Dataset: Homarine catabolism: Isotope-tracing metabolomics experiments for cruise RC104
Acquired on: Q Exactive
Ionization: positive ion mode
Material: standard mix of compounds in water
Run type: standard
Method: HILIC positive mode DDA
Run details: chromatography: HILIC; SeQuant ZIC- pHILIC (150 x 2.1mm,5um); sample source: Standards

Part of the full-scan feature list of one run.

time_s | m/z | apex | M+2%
479 | 297.1294 | 2.2e4 | -
479 | 200.9885 | 2.1e4 | -
479 | 198.0173 | 9.9e3 | -
479 | 176.1435 | 8.3e3 | -
481 | 235.0903 | 2.5e4 | -
481 | 234.0564 | 1.4e4 | -
481 | 279.0574 | 1.3e4 | -
481 | 190.2108 | 1.0e4 | -
482 | 319.0709 | 2.6e4 | -
482 | 196.0040 | 1.9e4 | -
482 | 99.0921 | 1.1e4 | -
482 | 133.0990 | 1.0e4 | -
483 | 277.1508 | 2.1e4 | -
483 | 165.0640 | 1.9e4 | -
483 | 361.0313 | 1.4e4 | -
483 | 125.0711 | 1.3e4 | -
483 | 224.1645 | 1.1e4 | -
483 | 101.9846 | 6.5e3 | -
485 | 119.0354 | 3.4e4 | -
485 | 219.0798 | 2.7e4 | -
485 | 332.0964 | 2.2e4 | -
485 | 149.0135 | 2.1e4 | -
485 | 241.0617 | 1.3e4 | -
485 | 91.0547 | 1.2e4 | -
485 | 264.1376 | 1.1e4 | -
485 | 259.0124 | 9.9e3 | -
485 | 198.0220 | 9.9e3 | -
485 | 226.1074 | 9.4e3 | -
485 | 234.1336 | 8.1e3 | -
486 | 158.1176 | 3.2e4 | -
486 | 290.1280 | 2.3e4 | -
486 | 278.0443 | 2.1e4 | -
486 | 94.0405 | 1.5e4 | -
486 | 162.1125 | 1.1e4 | -
486 | 158.1540 | 1.1e4 | -
486 | 132.1496 | 9.6e3 | -
486 | 138.0274 | 7.0e3 | -
487 | 106.0528 | 2.4e4 | -
487 | 277.0104 | 2.4e4 | -
487 | 83.0211 | 1.4e4 | -
